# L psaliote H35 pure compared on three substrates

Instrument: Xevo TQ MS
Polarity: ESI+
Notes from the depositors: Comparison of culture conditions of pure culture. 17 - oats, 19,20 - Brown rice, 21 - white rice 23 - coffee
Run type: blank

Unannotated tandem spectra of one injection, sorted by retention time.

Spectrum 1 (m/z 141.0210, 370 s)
# over 20%
115.055	128.061
# up to 20%
129.070

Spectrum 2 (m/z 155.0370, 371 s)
# over 20%
115.055	129.071	141.069	142.078	153.070
# up to 20%
128.062	130.077	143.082	152.062

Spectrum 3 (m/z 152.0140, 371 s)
# over 20%
115.054	129.070

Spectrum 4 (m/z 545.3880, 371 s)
# over 20%
259.243	272.259	276.269	294.279	530.492
# up to 20%
105.071	119.085	133.102	147.117	247.240	264.269	277.254	338.306	350.306	368.315

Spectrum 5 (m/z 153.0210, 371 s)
# over 20%
114.046	115.055	128.062	129.069	141.070	142.077	151.053

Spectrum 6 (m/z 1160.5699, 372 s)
# over 20%
276.267	530.492	548.503	549.508	594.473	594.975	595.471	595.974	596.474	604.421	622.433	623.436	624.429
# up to 20%
259.241	272.257	277.267	368.207	368.310	531.501	605.427	606.421	625.439

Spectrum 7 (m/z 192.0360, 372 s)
# over 20%
151.054	165.070	179.085	180.093
# up to 20%
138.067	150.046	152.059	153.070	166.076	167.085	169.063	178.069	178.079	181.100	181.110	190.077

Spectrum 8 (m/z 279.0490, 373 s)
# over 20%
201.047
# up to 20%
195.115	197.131	202.047	202.057	209.092	209.134	223.112	223.148

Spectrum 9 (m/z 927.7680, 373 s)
# over 20%
249.159	335.276	655.485	802.581	802.614	911.728

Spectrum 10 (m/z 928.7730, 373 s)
# over 20%
171.124	251.183	252.144	281.053	335.277	336.272	356.083	361.302	377.320	378.323	536.436	585.907	593.444	606.398	607.462	622.452	655.476	802.591	803.600	902.727	902.752

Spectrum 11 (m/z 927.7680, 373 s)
# over 20%
335.287	355.068	357.073	429.078	561.094	604.432	607.470	655.478	681.484	901.726

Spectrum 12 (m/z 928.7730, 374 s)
# over 20%
165.169	266.992	335.272	336.276	341.022	355.062	401.320	531.356	607.460	607.484	617.516	622.432	649.471	673.495	799.460	802.586	803.594	804.586	805.613	895.652	911.721
# up to 20%
335.255
